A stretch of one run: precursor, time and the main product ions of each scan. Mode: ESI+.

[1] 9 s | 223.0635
mass/charge,RA
53.9138,6
54.9187,7
62.0653,6
135.0806,12
147.0434,8
147.1215,8
149.0959,13
163.0753,15
163.1117,14
177.0905,17
181.0849,8
207.0334,13
223.0625,100

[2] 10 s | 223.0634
mass/charge,RA
50.9281,7
135.0800,9
139.0748,12
163.0385,14
163.0748,16
177.0907,14
177.1264,13
181.0860,9
182.8410,8
192.9124,7
193.8090,8
195.1009,12
195.1179,14
205.0864,14
205.1212,15
207.0319,17
218.1283,8
223.0616,100

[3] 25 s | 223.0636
mass/charge,RA
101.1101,8
116.8889,8
121.8804,8
163.0747,14
163.1098,14
177.0906,8
181.0854,8
195.0649,11
205.0484,9
205.0847,12
205.1206,11
223.0617,100

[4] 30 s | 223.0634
mass/charge,RA
55.9127,6
69.9933,6
70.0978,6
107.0845,10
116.9671,6
121.1356,7
135.0793,10
137.9013,7
147.8508,7
159.1154,7
163.0742,19
163.1104,13
177.0890,13
181.0851,11
205.1209,16
206.2094,7
207.0316,17
214.9372,7
223.0622,100

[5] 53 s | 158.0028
mass/charge,RA
97.0072,18
102.0909,6
106.9916,17
125.0021,100
148.0177,4
158.0025,7

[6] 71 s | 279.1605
mass/charge,RA
50.0389,10
60.9863,12
84.9576,10
101.0966,12
124.0864,22
135.0441,17
147.9353,11
149.0228,100
163.0360,11
165.0581,12
204.0432,45
205.0848,12
205.1198,14
211.2586,10
219.0569,24
219.1010,25
219.1372,14
247.1663,11
261.1477,25

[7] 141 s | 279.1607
mass/charge,RA
59.9390,13
73.9688,13
93.1243,13
109.1015,13
136.1300,13
142.9668,21
149.0228,100
156.0107,22
191.1058,15
204.0431,68
219.0571,26
219.0998,23
234.1343,22
253.2272,14
261.1477,31

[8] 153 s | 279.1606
mass/charge,RA
57.0699,14
65.8921,14
77.9238,14
78.9441,14
84.9454,13
99.0427,14
135.0794,14
149.0231,100
156.0105,40
191.1055,17
201.1266,15
204.0436,60
214.9428,15
219.0564,16
243.2093,14
243.2372,15
247.1688,14
274.1057,16

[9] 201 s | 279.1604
mass/charge,RA
51.9436,14
124.0853,33
127.1256,19
149.0228,100
156.0096,31
167.7953,18
187.0399,16
204.0430,58
219.0575,30
243.8414,17
249.7514,16
279.1582,87

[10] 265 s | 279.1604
mass/charge,RA
57.0015,15
67.0985,16
98.8626,16
103.8923,16
124.0869,17
124.9546,16
149.0228,100
156.0115,38
186.1169,17
204.0429,68
215.2717,15
219.0575,17
229.0145,17
244.0058,18

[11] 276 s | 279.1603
mass/charge,RA
52.0271,20
53.0775,20
113.8783,18
124.0867,40
149.0227,100
149.0953,23
181.0517,20
185.0286,20
197.9595,18
204.0423,77
219.1016,24

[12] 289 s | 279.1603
mass/charge,RA
52.8948,18
107.9781,25
109.1016,22
149.0225,100
156.0110,37
177.8853,20
201.0914,21
204.0440,89
209.0806,24
246.1779,22
261.1478,33
272.1009,27

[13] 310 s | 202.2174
mass/charge,RA
142.0870,2
142.1587,37
146.1546,2
160.0614,1
184.2056,3
202.2160,100

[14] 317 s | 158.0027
mass/charge,RA
97.0070,19
106.9913,16
125.0020,100
130.0074,5
148.0180,7
158.0023,8

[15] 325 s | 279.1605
mass/charge,RA
64.9137,22
65.8833,19
112.9832,23
124.0868,37
149.0235,100
151.1667,22
156.0110,38
204.0427,65
219.0567,21
219.1014,20
251.0214,21

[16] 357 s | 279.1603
mass/charge,RA
113.9855,19
119.0304,38
124.0864,41
129.9919,22
149.0224,100
156.0095,47
183.9372,23
204.0426,75
219.0564,21
219.1354,38
242.8273,22

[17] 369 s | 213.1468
mass/charge,RA
59.9207,1
63.0176,1
92.8952,2
213.1454,100

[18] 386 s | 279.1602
mass/charge,RA
94.1161,20
103.9536,18
107.8459,18
113.8688,19
124.0855,20
141.9817,18
149.0228,100
156.0108,23
191.1075,35
204.0439,75
219.0551,23
219.1005,22
233.1536,34
234.1349,45

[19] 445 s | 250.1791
mass/charge,RA
94.0768,3
116.1312,3
142.0813,3
204.0734,3
226.9209,4
250.1769,100

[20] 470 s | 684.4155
mass/charge,RA
197.1165,5
215.1269,100
259.1530,17
303.1796,10
347.2066,3

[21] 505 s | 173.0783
mass/charge,RA
61.8995,1
77.0338,1
82.9464,1
121.0398,1
125.1424,1
145.1004,2
149.9398,9
161.1378,1
173.0781,100

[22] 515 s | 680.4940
mass/charge,RA
63.0734,4
71.9399,4
87.0435,86
89.1048,4
110.9763,4
137.0175,5
182.0041,4
226.2530,12
233.1531,4
256.0033,4
345.8002,4
404.1476,4
406.0251,4
426.4721,5
433.2786,6
450.3905,4
453.0789,4
489.6900,4
520.2726,4
594.4521,34
598.2068,5
623.3752,4
666.6023,5
677.7624,4
680.4918,100

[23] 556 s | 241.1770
mass/charge,RA
68.0040,2
181.0850,2
241.1767,100

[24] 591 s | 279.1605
mass/charge,RA
70.0591,5
95.9533,5
107.1214,5
124.0866,16
140.9188,6
149.0228,100
156.0119,16
159.8997,6
174.0576,6
177.1631,5
204.0442,26
219.0575,10
234.1359,13
241.8894,6
244.2640,5
279.1583,20

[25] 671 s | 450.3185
mass/charge,RA
57.0685,3
71.0870,3
85.1026,8
87.0401,6
87.0455,15
101.0612,9
358.3070,22
360.3225,100
376.3183,3
404.3127,11
450.3152,74

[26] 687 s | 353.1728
mass/charge,RA
142.9380,100
160.9486,7
183.9638,3
353.1733,85

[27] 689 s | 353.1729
mass/charge,RA
142.9379,100
160.9482,8
183.9649,4
303.3067,6
353.1732,86

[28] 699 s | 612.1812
mass/charge,RA
91.0568,44
114.0729,10
149.0446,8
167.0549,31
221.0833,10
239.0942,56
240.0946,19
241.0910,27
268.9772,9
270.9747,7
285.0085,21
286.0091,8
287.0104,13
299.0608,40
300.0615,17
301.0583,32
303.0189,12
305.0193,10
346.9731,9
355.0688,64
356.0695,41
357.0667,100
373.0789,12
374.0805,8
375.0772,21
417.0336,9
418.9924,7
420.9919,21

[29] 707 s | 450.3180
mass/charge,RA
50.0354,5
358.3071,19
360.3225,94
404.3134,7
450.3180,100

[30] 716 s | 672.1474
mass/charge,RA
91.0568,67
114.0727,17
149.0443,25
167.0548,100
168.0546,18
169.0511,17
221.0832,14
225.0427,10
239.0942,86
240.0940,27
241.0911,24
299.0608,97
300.0612,39
301.0584,63
344.9740,29
345.9750,16
346.9729,34
355.0693,14
357.0692,19
359.0276,18
361.0262,23
415.0357,23
416.0357,15
417.0337,51
462.9474,34
477.0014,18
480.9594,31
495.0106,10

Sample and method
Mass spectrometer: Q Exactive
Run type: blank
Dataset: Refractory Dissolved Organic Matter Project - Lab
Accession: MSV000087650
